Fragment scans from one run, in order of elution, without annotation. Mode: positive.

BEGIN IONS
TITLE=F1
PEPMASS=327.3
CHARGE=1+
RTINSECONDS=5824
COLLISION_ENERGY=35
214.1 5
227.2 4
228.1 4
250.3 6
282.1 6
292.3 5
310.2 100
END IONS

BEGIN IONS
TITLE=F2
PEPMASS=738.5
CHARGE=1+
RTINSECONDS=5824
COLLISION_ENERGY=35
597.5 100
598.5 54
END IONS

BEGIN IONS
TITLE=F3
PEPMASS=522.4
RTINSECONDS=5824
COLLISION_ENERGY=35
184.1 43
435.5 4
504.4 100
505.5 3
END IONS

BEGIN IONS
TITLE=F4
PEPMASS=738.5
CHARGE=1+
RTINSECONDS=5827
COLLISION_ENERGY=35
596.9 6
597.6 100
END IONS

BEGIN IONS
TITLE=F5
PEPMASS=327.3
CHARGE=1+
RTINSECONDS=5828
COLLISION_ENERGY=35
129.0 3
214.0 4
228.1 5
250.3 6
282.3 6
292.3 4
310.2 100
END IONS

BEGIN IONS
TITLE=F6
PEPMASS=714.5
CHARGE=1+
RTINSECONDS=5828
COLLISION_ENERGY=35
573.5 100
574.5 56
END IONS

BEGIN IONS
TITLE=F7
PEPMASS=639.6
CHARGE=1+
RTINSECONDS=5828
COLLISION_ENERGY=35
333.5 20
369.3 34
371.4 20
387.3 26
388.1 27
389.2 65
390.2 64
406.8 54
408.0 21
611.5 12
612.6 22
621.4 42
622.5 100
623.5 12
END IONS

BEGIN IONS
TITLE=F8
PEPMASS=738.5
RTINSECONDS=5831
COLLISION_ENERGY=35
597.5 100
END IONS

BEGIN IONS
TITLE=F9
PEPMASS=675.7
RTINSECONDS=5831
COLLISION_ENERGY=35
239.4 12
269.5 12
307.5 13
345.2 17
353.2 14
549.5 13
575.4 12
583.2 12
615.6 16
617.3 26
625.2 11
639.4 10
641.2 12
657.5 100
END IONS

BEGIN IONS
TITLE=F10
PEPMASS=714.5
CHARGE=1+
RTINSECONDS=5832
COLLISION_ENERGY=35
573.5 100
574.5 49
END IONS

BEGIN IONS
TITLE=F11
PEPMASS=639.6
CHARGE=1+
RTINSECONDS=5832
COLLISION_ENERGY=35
257.3 15
333.4 21
369.4 17
371.2 27
372.4 24
387.2 19
388.3 16
389.3 100
390.3 44
407.2 22
611.4 24
612.6 28
621.4 52
622.5 76
END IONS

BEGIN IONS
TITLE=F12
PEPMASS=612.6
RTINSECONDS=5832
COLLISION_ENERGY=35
305.3 50
373.2 17
423.4 21
530.6 21
534.5 22
553.0 20
563.3 44
566.7 21
567.6 16
571.7 22
576.9 25
581.3 18
594.4 96
595.3 100
END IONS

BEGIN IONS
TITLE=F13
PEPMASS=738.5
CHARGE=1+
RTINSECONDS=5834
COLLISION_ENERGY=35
597.5 100
END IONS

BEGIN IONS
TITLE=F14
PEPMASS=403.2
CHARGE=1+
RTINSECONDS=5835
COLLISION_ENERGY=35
137.0 5
150.9 5
152.9 22
269.1 6
272.9 15
329.0 100
360.8 9
372.6 7
373.3 14
374.4 6
385.5 16
387.2 7
388.3 23
389.4 8
END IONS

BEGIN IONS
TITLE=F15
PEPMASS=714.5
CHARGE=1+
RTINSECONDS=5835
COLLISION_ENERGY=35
573.5 100
574.5 49
697.4 7
END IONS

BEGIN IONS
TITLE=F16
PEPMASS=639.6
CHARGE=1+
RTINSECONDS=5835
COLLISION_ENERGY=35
333.4 23
371.3 25
372.3 23
387.2 25
388.2 33
389.3 52
390.3 65
407.0 37
408.1 26
594.3 15
611.5 31
612.7 17
621.8 38
622.6 100
END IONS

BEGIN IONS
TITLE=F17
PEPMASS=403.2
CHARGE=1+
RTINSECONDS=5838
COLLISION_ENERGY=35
152.9 5
268.8 7
272.9 9
329.0 100
361.1 9
373.2 3
385.2 5
388.1 5
END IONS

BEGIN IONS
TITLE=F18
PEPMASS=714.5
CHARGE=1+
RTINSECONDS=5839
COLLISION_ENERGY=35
573.5 100
END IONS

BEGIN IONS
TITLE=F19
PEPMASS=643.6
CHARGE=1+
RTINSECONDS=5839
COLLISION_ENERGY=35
279.2 5
335.4 100
336.4 24
339.0 5
370.8 5
372.1 6
433.3 6
437.2 9
471.0 5
553.4 6
555.3 8
576.0 6
607.9 17
625.5 43
END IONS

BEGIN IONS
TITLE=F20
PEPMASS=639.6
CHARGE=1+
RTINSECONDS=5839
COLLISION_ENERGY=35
205.0 13
249.2 4
369.3 17
371.3 19
387.2 34
389.4 100
406.9 56
429.9 5
449.4 5
487.3 5
563.1 5
579.4 5
611.6 24
621.5 66
END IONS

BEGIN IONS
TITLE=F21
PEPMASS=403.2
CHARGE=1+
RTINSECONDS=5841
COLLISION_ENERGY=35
212.9 4
268.9 6
272.9 15
328.9 100
361.0 15
END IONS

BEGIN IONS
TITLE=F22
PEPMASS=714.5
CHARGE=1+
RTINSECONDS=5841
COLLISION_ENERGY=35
573.6 100
END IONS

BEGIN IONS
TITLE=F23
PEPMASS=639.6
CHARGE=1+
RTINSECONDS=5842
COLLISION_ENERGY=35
205.0 7
218.9 6
359.2 7
369.4 12
371.2 18
373.3 13
387.3 24
389.3 100
406.9 44
429.9 6
437.4 6
563.3 9
611.5 32
621.5 74
END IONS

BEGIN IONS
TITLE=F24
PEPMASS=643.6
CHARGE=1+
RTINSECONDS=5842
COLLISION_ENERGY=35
308.5 13
335.4 100
336.4 33
341.2 7
355.8 6
385.4 14
395.4 7
409.3 8
513.3 10
583.4 10
596.9 10
607.5 6
608.4 8
625.3 43
END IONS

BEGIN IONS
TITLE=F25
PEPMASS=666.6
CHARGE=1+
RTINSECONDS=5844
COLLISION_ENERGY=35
311.4 16
399.3 12
445.1 14
491.3 9
550.3 17
605.7 13
608.5 21
610.3 18
617.3 17
620.4 17
622.0 9
630.0 19
648.5 100
649.5 39
END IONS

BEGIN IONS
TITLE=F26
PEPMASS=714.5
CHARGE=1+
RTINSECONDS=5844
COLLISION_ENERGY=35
573.5 100
END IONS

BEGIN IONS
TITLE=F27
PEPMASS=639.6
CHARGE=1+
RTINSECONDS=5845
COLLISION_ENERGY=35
205.0 8
335.4 5
345.1 7
359.1 6
369.4 10
371.3 29
387.2 35
389.2 100
406.8 50
581.2 6
593.4 6
604.9 5
611.5 20
621.5 99
END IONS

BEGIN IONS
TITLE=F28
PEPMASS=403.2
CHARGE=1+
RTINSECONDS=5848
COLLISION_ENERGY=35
268.9 3
269.8 5
273.0 8
273.9 12
328.8 19
329.9 100
355.1 7
362.1 12
386.2 7
387.0 4
END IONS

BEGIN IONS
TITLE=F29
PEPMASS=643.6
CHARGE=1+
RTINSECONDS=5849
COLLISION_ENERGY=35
308.3 7
335.5 100
336.4 30
363.3 6
381.4 6
423.4 6
514.5 8
583.5 7
594.3 6
607.2 8
608.5 7
625.0 10
625.6 34
626.6 8
END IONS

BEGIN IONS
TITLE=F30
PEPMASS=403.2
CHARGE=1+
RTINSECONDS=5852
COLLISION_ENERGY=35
153.0 3
212.6 4
273.0 5
273.8 8
329.0 26
330.0 100
355.1 3
362.1 13
386.2 8
389.2 4
END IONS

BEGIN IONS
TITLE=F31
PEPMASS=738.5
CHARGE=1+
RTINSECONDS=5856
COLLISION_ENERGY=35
597.5 100
END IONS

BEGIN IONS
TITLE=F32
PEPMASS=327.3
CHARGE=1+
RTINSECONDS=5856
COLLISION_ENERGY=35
128.9 3
214.1 5
228.2 3
249.3 3
250.2 7
282.4 6
310.2 100
END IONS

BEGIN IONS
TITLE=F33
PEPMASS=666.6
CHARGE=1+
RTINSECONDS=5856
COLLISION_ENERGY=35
311.5 17
337.1 49
389.2 20
407.3 29
415.3 15
463.2 17
517.0 15
551.2 18
579.5 24
593.3 46
621.5 19
631.7 46
649.4 100
650.6 15
END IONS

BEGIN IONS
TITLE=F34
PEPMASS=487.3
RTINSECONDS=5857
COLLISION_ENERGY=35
281.2 5
297.2 5
371.7 7
373.2 6
375.3 10
425.3 9
426.2 5
429.4 100
430.4 26
441.0 11
442.7 5
445.3 8
469.3 14
477.9 6
END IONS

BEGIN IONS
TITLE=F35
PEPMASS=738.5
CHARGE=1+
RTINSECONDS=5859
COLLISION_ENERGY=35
597.5 100
END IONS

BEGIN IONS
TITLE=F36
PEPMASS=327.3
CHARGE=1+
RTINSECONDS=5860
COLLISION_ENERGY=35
129.0 4
213.2 4
214.1 6
228.2 5
249.2 4
250.1 7
282.3 7
292.3 4
309.6 15
310.3 100
END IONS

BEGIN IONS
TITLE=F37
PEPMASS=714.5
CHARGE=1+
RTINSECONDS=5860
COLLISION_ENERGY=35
573.5 100
574.5 61
697.5 4
END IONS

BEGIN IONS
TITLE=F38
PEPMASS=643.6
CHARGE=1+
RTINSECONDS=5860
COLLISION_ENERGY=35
308.3 23
335.4 53
336.5 100
337.5 16
407.3 16
506.1 18
521.3 20
566.2 27
574.2 27
581.6 32
584.7 26
608.5 17
626.5 97
627.5 65
END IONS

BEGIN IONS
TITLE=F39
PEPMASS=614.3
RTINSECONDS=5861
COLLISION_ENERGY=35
307.4 36
315.0 17
369.4 12
383.6 11
415.3 21
495.4 11
538.8 14
547.2 14
554.3 13
572.2 19
578.5 11
595.5 34
596.4 29
597.3 100
END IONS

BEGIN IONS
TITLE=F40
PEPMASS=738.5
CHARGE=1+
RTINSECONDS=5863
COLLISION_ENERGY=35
597.5 100
END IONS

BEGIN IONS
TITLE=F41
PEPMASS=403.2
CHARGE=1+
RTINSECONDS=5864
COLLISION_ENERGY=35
134.8 8
152.9 12
268.8 6
272.9 12
283.3 7
328.4 13
329.0 100
361.0 9
367.3 6
373.3 16
384.6 6
385.3 18
387.3 7
388.2 28
END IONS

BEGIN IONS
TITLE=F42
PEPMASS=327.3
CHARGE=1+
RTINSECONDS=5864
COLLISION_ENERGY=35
129.1 4
214.2 6
228.0 5
250.3 7
282.3 6
292.2 4
310.2 100
END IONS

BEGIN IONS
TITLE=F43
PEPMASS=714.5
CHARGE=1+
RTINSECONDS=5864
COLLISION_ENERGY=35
573.5 100
574.6 44
END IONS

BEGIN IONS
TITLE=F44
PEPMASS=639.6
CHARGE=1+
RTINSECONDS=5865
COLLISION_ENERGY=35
333.4 27
369.3 15
371.3 41
387.3 31
388.2 26
389.2 100
390.3 73
406.9 43
408.1 52
611.6 23
612.5 29
621.6 60
622.5 91
623.4 28
END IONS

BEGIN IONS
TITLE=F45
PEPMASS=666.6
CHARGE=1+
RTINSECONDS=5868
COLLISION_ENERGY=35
399.6 20
503.3 24
590.8 22
605.3 36
606.2 38
608.0 21
617.3 43
623.4 29
635.0 30
638.5 31
647.8 84
648.5 100
649.3 96
650.1 24
END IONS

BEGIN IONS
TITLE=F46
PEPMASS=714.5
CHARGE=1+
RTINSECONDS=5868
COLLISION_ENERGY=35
573.5 100
END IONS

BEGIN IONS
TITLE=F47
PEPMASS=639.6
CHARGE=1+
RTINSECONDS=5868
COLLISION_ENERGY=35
190.8 4
200.9 5
205.0 9
327.3 4
329.1 4
369.3 17
371.3 19
387.2 22
389.2 100
406.9 40
429.6 5
603.1 5
611.6 24
621.5 93
END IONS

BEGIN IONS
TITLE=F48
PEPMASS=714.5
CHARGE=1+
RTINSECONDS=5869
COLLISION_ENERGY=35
573.5 100
574.5 47
697.6 3
END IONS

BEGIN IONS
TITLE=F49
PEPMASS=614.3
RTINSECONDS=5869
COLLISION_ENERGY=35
307.3 33
337.3 15
351.4 9
389.3 10
403.6 9
415.4 13
529.4 9
531.3 12
578.1 9
579.0 10
582.4 9
595.5 32
596.7 100
597.5 58
END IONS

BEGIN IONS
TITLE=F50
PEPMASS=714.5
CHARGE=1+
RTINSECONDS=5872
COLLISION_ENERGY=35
573.5 100
END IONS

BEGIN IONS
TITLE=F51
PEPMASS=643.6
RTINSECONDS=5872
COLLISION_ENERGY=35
235.1 9
308.4 8
335.5 100
336.5 24
399.2 8
499.5 8
506.3 7
545.5 8
555.2 8
567.6 12
569.2 12
597.4 8
625.3 46
626.0 15
END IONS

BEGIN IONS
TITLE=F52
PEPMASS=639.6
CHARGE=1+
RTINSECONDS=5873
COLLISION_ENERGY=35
191.0 6
219.1 10
369.2 18
371.4 15
387.1 33
389.3 100
406.6 24
407.3 15
419.3 8
465.4 5
579.5 6
607.4 7
611.5 20
621.5 98
END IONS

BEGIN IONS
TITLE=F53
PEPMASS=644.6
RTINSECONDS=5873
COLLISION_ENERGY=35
224.9 15
253.1 20
293.3 13
335.5 83
336.5 88
337.5 24
459.2 69
575.7 16
595.3 19
598.5 15
602.8 16
616.5 14
626.3 100
627.3 26
END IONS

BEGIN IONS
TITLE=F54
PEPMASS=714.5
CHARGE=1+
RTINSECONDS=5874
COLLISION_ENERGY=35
573.5 100
END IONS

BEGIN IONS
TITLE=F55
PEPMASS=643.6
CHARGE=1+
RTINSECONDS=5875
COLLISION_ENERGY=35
308.6 8
335.5 100
336.4 30
445.5 7
465.5 7
527.4 6
541.6 6
569.0 7
597.4 16
599.2 9
607.1 6
614.2 6
625.6 17
643.8 13
END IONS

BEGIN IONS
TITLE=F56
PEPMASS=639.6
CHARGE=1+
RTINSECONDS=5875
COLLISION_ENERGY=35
205.0 8
305.0 7
369.2 19
371.2 16
387.2 26
389.2 100
405.5 6
406.8 44
563.3 7
603.4 6
611.6 28
621.0 7
621.6 65
622.6 12
END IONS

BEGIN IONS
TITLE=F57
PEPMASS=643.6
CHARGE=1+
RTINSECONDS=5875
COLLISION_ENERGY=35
335.5 72
336.5 81
356.1 21
390.5 18
459.3 100
523.3 19
537.4 18
586.8 19
591.2 29
594.9 20
608.4 21
609.2 20
626.3 75
627.0 49
END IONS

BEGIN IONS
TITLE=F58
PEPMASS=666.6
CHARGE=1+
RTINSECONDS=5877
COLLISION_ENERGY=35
255.4 13
295.2 11
311.4 19
487.4 11
508.8 18
521.3 11
579.3 15
593.5 24
599.8 14
609.3 13
621.4 26
635.3 13
649.5 100
650.5 23
END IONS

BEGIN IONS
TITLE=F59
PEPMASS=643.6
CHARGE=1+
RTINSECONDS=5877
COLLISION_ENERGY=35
308.1 9
309.4 5
335.4 100
336.4 27
337.2 8
419.1 6
550.6 7
555.2 10
585.6 6
602.1 10
608.0 8
625.3 26
626.5 10
643.5 5
END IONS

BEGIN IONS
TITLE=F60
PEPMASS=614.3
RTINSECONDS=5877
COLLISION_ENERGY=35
307.5 44
334.1 12
352.1 12
415.2 19
473.8 10
486.4 13
507.0 14
556.1 10
565.1 14
572.4 13
579.6 10
595.5 12
596.5 78
597.3 100
END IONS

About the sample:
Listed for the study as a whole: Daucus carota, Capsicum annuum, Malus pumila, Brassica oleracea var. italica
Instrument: LTQ-FT (Thermo Fisher Scientific)
This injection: tissue: peeled fruit; organism: Citrus sinensis; isolate: KDRI2022_SE62_KP011
Study: LC-MS analysis of 15 vegetables and fruits
